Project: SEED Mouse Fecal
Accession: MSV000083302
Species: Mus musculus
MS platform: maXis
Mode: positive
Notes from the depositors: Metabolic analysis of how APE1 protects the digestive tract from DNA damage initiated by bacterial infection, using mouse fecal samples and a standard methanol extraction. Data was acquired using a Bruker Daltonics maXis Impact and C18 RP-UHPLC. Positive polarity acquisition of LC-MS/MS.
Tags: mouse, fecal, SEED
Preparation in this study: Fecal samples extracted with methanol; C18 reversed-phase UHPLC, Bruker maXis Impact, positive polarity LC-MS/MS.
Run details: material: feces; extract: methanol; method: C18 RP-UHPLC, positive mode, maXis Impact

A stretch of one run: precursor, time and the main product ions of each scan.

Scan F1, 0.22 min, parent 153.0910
130.016;22
128.019;52
110.008;62
105.003;43
96.988;29
88.991;33
86.993;61
70.980;25
69.983;24
68.983;100

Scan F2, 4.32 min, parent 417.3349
415.266;54
382.305;42
289.099;100
261.134;49
245.188;41
174.062;48
163.074;40
149.133;63
149.055;40
120.079;71

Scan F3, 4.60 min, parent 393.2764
375.265;100
357.256;92
328.226;64
243.176;67
225.164;54
159.117;62
147.080;64
121.101;70
119.086;60
107.086;49

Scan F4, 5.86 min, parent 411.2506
411.252;100
395.292;10
356.267;13
355.261;15
185.130;10
159.119;16
145.101;18
123.044;16
119.084;16
81.070;12

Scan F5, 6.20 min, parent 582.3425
356.267;18
355.263;64
245.154;5
193.069;9
192.065;80
175.058;7
174.055;65
147.064;11
146.060;100
128.050;4

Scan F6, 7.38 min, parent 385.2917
385.291;100
292.298;11
255.115;16
197.078;12
183.060;13
179.066;12
123.044;10
121.099;15
107.087;10
95.084;10

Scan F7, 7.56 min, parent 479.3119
479.311;100
477.336;9
327.194;13
237.109;9
197.078;11
167.066;9
165.089;13
123.080;13
123.040;18
107.085;10

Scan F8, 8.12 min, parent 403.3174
403.317;100
401.302;12
255.120;11
197.077;13
183.062;10
181.084;11
137.058;11
123.040;19
99.044;14
97.065;14

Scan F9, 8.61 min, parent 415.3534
255.118;7
209.081;6
191.106;25
177.088;6
165.049;8
152.077;8
151.074;100
123.079;13
123.041;11
109.099;7

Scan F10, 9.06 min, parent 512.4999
512.500;80
284.264;18
283.262;100
257.265;27
256.262;100
228.231;9
209.076;11
197.078;8
181.083;12
123.040;13

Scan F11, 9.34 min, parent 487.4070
487.406;100
485.391;19
209.076;11
197.075;6
195.098;5
181.080;7
179.102;4
137.056;8
123.080;5
123.040;13

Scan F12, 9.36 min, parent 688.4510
688.447;100
385.182;10
329.155;18
295.148;9
255.117;11
209.077;9
197.077;12
195.097;10
137.056;11
123.041;18

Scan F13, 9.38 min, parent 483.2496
483.256;74
237.107;100
223.090;72
221.112;75
209.076;81
195.098;81
193.079;73
181.083;70
123.040;90
109.099;61

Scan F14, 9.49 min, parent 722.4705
722.467;100
403.184;6
329.151;9
295.146;7
237.106;8
209.076;9
197.076;11
181.081;10
137.056;9
123.040;18

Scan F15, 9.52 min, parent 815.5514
815.548;100
679.449;3
621.415;4
563.372;3
505.328;3
447.289;4
389.246;3
197.077;3
123.040;3
117.090;4

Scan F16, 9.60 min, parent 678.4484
678.444;100
675.516;7
329.156;10
255.117;9
209.076;7
197.076;11
195.096;9
181.082;8
137.056;11
123.040;15

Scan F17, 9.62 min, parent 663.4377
663.435;100
660.519;6
329.152;12
255.117;9
235.129;7
209.078;10
197.077;15
193.083;8
123.041;17
117.090;14

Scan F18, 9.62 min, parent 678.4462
678.444;100
329.156;10
237.110;9
197.076;10
195.098;7
193.080;9
181.081;8
179.066;7
137.056;15
123.041;11

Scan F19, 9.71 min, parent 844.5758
844.574;100
679.453;3
621.415;3
563.375;3
447.293;3
389.249;3
197.077;3
181.082;3
123.041;5
117.091;3

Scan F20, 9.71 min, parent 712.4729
712.468;100
295.148;5
255.117;9
237.109;5
209.077;6
197.076;9
195.098;5
181.083;5
137.057;5
123.040;12

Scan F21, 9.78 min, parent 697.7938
697.793;100
329.156;6
255.118;6
253.104;6
237.110;6
209.077;5
197.079;7
181.083;6
137.057;10
123.041;13

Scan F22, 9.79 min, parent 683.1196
683.117;100
679.444;5
381.188;4
255.116;6
209.075;5
195.101;6
193.079;6
181.082;7
137.056;8
123.041;8

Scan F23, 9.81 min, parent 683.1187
683.115;100
387.196;5
329.153;5
251.124;8
209.075;6
197.077;8
195.098;9
181.084;6
137.057;11
123.040;13

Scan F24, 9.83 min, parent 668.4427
668.440;100
666.939;7
666.688;9
311.145;7
255.119;6
237.107;7
211.091;6
197.078;8
181.081;10
123.040;10

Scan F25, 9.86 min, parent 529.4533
529.453;100
527.438;15
527.387;5
267.118;4
209.077;5
197.077;5
195.098;5
137.056;5
123.079;4
123.040;9

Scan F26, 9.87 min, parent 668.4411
668.441;100
666.689;16
329.156;17
255.118;20
237.108;10
197.077;13
193.083;12
181.082;15
137.056;13
123.040;25

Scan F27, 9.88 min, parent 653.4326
653.430;100
329.157;6
255.116;7
237.107;12
197.077;11
195.097;6
181.082;6
179.066;6
137.056;8
123.040;18

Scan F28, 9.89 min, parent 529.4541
529.454;100
527.437;16
329.154;6
267.118;6
255.116;10
211.091;6
197.076;10
181.080;7
137.056;8
123.041;19

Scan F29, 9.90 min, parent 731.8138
731.814;100
385.181;5
329.154;6
255.116;7
209.077;5
197.076;7
195.097;5
181.080;7
137.056;5
123.041;8

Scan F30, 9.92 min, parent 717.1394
717.138;100
715.571;6
714.470;7
702.394;7
670.405;6
669.396;6
329.154;6
209.076;6
137.056;6
123.042;8
